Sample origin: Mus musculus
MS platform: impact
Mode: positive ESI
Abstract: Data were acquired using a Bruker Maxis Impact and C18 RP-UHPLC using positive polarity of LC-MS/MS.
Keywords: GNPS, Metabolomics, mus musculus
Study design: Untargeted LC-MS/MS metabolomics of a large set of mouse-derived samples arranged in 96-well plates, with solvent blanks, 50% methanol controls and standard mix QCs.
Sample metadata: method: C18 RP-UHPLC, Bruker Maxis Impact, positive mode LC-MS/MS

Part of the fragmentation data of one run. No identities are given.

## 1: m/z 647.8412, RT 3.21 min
m/z	Abund
647.8403	1.000
557.3045	0.068
534.2595	0.062
533.2721	0.192
520.2855	0.126
519.7889	0.152
444.2200	0.120
429.2512	0.096
358.2147	0.115
344.1469	0.085
326.1303	0.111
316.1633	0.184
289.1512	0.101
257.1166	0.086
245.1283	0.179
218.1144	0.078
217.1340	0.161
211.1445	0.139
201.0905	0.110
200.1049	0.120
183.1532	0.083
142.0885	0.171
136.0778	0.069
129.1031	0.093
120.0802	0.062
114.0932	0.126
86.0991	0.119
72.0844	0.067

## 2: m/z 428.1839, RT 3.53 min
m/z	Abund
428.1855	1.000
410.1740	0.117
398.1767	0.035
261.0431	0.055
255.1301	0.032
245.0693	0.048
136.0626	0.038
129.1035	0.036
120.0828	0.054
110.0753	0.044

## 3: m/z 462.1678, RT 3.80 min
m/z	Abund
462.1670	1.000
445.1641	0.061
444.1603	0.155
315.1162	0.103
289.1204	0.044
184.0741	0.044
129.1042	0.075
120.0821	0.140

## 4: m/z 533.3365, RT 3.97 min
m/z	Abund
520.2677	0.106
519.2296	0.140
518.2275	0.480
502.2603	0.180
500.2164	0.156
481.2795	0.174
480.2790	0.560
464.2661	0.099
463.2709	0.367
462.2673	1.000
450.2672	0.126
355.2663	0.315
338.2560	0.296
337.2537	0.779
320.2474	0.083
319.2405	0.216
309.2626	0.085
300.1244	0.088
213.1634	0.124
208.0648	0.176
199.1491	0.134
175.1519	0.100
173.1330	0.089
161.1326	0.248
159.1172	0.150
148.0049	0.432
147.1165	0.087
126.0230	0.847

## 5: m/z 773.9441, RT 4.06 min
m/z	Abund
700.3714	0.051
699.3775	0.058
554.2407	0.125
499.2888	0.069
498.2914	0.098
482.2785	0.078
481.2796	0.388
480.2779	1.000
464.2782	0.082
463.2751	0.192
462.2683	0.655
358.1674	0.173
355.2636	0.244
341.1513	0.104
338.2620	0.084
337.2535	0.186
319.2397	0.085
244.0943	0.063
240.0989	0.064
226.1177	0.085
215.1036	0.089
208.0680	0.079
133.0620	0.085
129.1055	0.063
126.0227	0.465
120.0824	0.093
84.0858	0.057
70.0682	0.061

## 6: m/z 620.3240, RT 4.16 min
m/z	Abund
559.0197	0.051
558.0161	0.368
541.0083	0.102
540.0068	1.000
477.9893	0.347
475.9946	0.212
457.9831	0.044
455.9866	0.155
415.9743	0.127
413.9761	0.122
393.9712	0.163
353.9570	0.050
351.9601	0.074
333.9478	0.043
331.9539	0.081
289.9427	0.070

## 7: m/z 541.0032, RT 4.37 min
m/z	Abund
539.2542	0.361
538.2517	1.000
521.2523	0.098
520.2442	0.172
503.2596	0.051
502.2542	0.158
485.2603	0.097
484.2508	0.165
413.2603	0.145
337.2535	0.079
148.0052	0.342
133.0857	0.077

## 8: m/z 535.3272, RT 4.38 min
m/z	Abund
521.2369	0.093
520.2433	0.301
503.2346	0.084
502.2668	0.150
502.2298	0.149
484.2516	0.290
482.2870	0.049
481.2814	0.088
480.2761	0.324
464.2722	0.128
463.2718	0.251
462.2679	1.000
413.2678	0.191
395.2633	0.076
339.2623	0.053
338.2587	0.067
337.2555	0.410
319.2434	0.152
229.1615	0.048
227.1416	0.110
209.1322	0.054
208.0649	0.066
199.1492	0.076
159.1189	0.087
148.0053	0.614
126.0236	0.096
117.0714	0.050
89.0615	0.057

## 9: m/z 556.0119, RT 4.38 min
m/z	Abund
554.3366	0.078
554.2455	1.000
539.2563	0.095
538.2582	0.325
536.2411	0.302
521.2733	0.089
520.2651	0.347
520.2158	0.098
519.2133	0.095
518.2122	0.206
502.2570	0.088
484.2457	0.198
464.2853	0.184
413.2641	0.134
339.2711	0.113
177.1136	0.183
148.0054	0.278
144.0800	0.092
133.0884	0.388
124.0810	0.076
102.0692	0.098

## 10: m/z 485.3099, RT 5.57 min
m/z	Abund
485.3095	1.000
483.2918	0.135

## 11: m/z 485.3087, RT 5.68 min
m/z	Abund
485.3090	1.000
483.2927	0.144
482.2787	0.030
267.1657	0.030

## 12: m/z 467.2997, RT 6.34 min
m/z	Abund
467.2992	1.000
465.2866	0.157
464.2666	0.037

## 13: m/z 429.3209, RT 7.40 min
m/z	Abund
429.3183	1.000
373.2267	0.062
371.1869	0.086
355.2148	0.133
339.2200	0.051
311.2939	0.067
205.1250	0.050
165.0930	0.629
163.0789	0.052
97.1019	0.051

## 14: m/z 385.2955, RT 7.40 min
m/z	Abund
385.2942	1.000
383.3106	0.055
324.3264	0.103

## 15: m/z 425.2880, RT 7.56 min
m/z	Abund
425.2882	1.000
423.3067	0.061
365.1963	0.091
339.2207	0.047
281.1350	0.065
133.1042	0.043

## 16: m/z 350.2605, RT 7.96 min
m/z	Abund
332.2199	0.207
331.2174	1.000
314.2780	0.051
314.2090	0.086
313.2748	0.101
313.2068	0.664
296.1957	0.081
295.1948	0.194
231.1471	0.082
223.0486	0.152
167.0252	0.139
149.0148	0.296
136.0647	0.049
131.0032	0.418
112.9943	0.060
112.0318	0.162
109.1040	0.043
95.0879	0.086

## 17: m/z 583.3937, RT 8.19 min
m/z	Abund
583.3932	1.000
581.3618	0.025
558.0148	0.026
505.3348	0.025
447.2954	0.021
389.2517	0.030

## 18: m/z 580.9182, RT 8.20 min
m/z	Abund
563.3810	0.728
505.3369	1.000
447.2934	0.538
233.1720	0.694

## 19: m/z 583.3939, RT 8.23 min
m/z	Abund
583.3932	1.000
580.3881	0.019
558.0113	0.034
505.3322	0.030
447.2976	0.023
389.2598	0.029
313.1953	0.023
117.0915	0.033

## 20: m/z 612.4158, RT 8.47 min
m/z	Abund
612.4163	1.000
609.3973	0.034
505.3405	0.030
308.1503	0.027
175.1356	0.028

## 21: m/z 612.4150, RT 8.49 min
m/z	Abund
612.4158	1.000
609.4150	0.054
308.1532	0.095
283.2644	0.055

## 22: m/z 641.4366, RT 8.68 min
m/z	Abund
641.4352	1.000
505.3347	0.029
448.2964	0.024
447.2935	0.026
283.2705	0.047

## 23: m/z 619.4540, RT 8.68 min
m/z	Abund
558.0178	0.331
541.0089	0.074
540.0068	1.000
477.9912	0.334
475.9945	0.194
457.9824	0.057
455.9878	0.159
415.9723	0.115
413.9785	0.117
393.9716	0.185
351.9628	0.054
331.9550	0.119
289.9442	0.048
287.9492	0.041

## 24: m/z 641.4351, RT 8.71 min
m/z	Abund
641.4333	1.000
447.3033	0.062
283.2646	0.088
163.1125	0.045

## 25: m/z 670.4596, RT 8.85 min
m/z	Abund
670.4572	1.000
527.1584	0.024
505.3372	0.042
447.2979	0.041
389.2591	0.031
145.0516	0.024
117.0929	0.040

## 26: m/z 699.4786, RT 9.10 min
m/z	Abund
699.4797	1.000
665.5898	0.033
401.3539	0.041
385.3334	0.032
384.3265	0.064
186.1287	0.029

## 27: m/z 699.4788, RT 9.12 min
m/z	Abund
699.4758	1.000
384.3245	0.042

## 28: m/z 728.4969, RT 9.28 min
m/z	Abund
728.4992	1.000
337.1014	0.033

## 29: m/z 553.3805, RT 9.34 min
m/z	Abund
553.3845	1.000
551.6338	0.260
550.6310	0.614

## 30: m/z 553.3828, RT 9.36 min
m/z	Abund
553.3845	1.000
551.6314	0.208
550.6329	0.405
169.9882	0.020

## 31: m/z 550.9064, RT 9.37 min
m/z	Abund
550.6307	1.000

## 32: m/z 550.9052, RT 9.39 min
m/z	Abund
548.6072	1.000
298.3475	1.000

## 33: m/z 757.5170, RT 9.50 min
m/z	Abund
757.5193	1.000
757.0119	0.037
756.4935	0.037

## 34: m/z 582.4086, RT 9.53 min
m/z	Abund
582.4045	1.000
558.0148	0.046

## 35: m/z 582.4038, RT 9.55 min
m/z	Abund
582.4053	1.000
558.0137	0.018
475.9962	0.014

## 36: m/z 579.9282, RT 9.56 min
m/z	Abund
173.1552	0.976
115.1146	1.000

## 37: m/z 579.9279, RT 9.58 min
m/z	Abund
173.1531	1.000

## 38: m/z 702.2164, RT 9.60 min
m/z	Abund
429.0901	0.181
373.1030	0.067
372.1041	0.101
371.1020	0.192
361.0291	0.082
360.0312	0.073
359.0293	0.565
357.0693	0.141
356.0750	0.309
355.0707	1.000
341.0185	0.095
303.0266	0.054
301.0564	0.083
300.0638	0.145
299.0640	0.555
297.0853	0.114
286.0091	0.054
285.0143	0.268
281.0524	0.125
267.0012	0.111
226.0478	0.060
225.0465	0.224
224.0630	0.122
223.0646	0.480
167.0575	0.133
149.0463	0.086
91.0591	0.051
73.0483	0.068

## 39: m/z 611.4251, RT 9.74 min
m/z	Abund
611.4254	1.000

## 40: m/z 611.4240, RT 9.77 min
m/z	Abund
611.4249	1.000
173.1576	0.017

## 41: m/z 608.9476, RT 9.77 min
m/z	Abund
231.2016	0.991
173.1557	1.000

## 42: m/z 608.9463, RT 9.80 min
m/z	Abund
115.1135	1.000

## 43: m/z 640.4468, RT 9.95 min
m/z	Abund
640.4462	1.000
639.4506	0.016

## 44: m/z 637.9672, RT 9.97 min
m/z	Abund
173.1530	1.000
115.1124	0.715

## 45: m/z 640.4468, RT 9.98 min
m/z	Abund
640.4464	1.000
115.1129	0.011

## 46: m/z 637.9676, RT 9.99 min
m/z	Abund
173.1557	1.000

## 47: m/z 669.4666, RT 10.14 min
m/z	Abund
669.4660	1.000

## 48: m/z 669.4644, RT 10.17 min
m/z	Abund
669.4667	1.000
371.2458	0.020
311.2166	0.018
173.1569	0.029

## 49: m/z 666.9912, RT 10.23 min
m/z	Abund
173.1507	1.000
115.1132	0.793

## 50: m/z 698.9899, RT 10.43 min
m/z	Abund
698.9905	1.000
173.1540	0.082
115.1130	0.039

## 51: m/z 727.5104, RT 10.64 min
m/z	Abund
727.5040	1.000
557.6691	0.043
173.1524	0.062
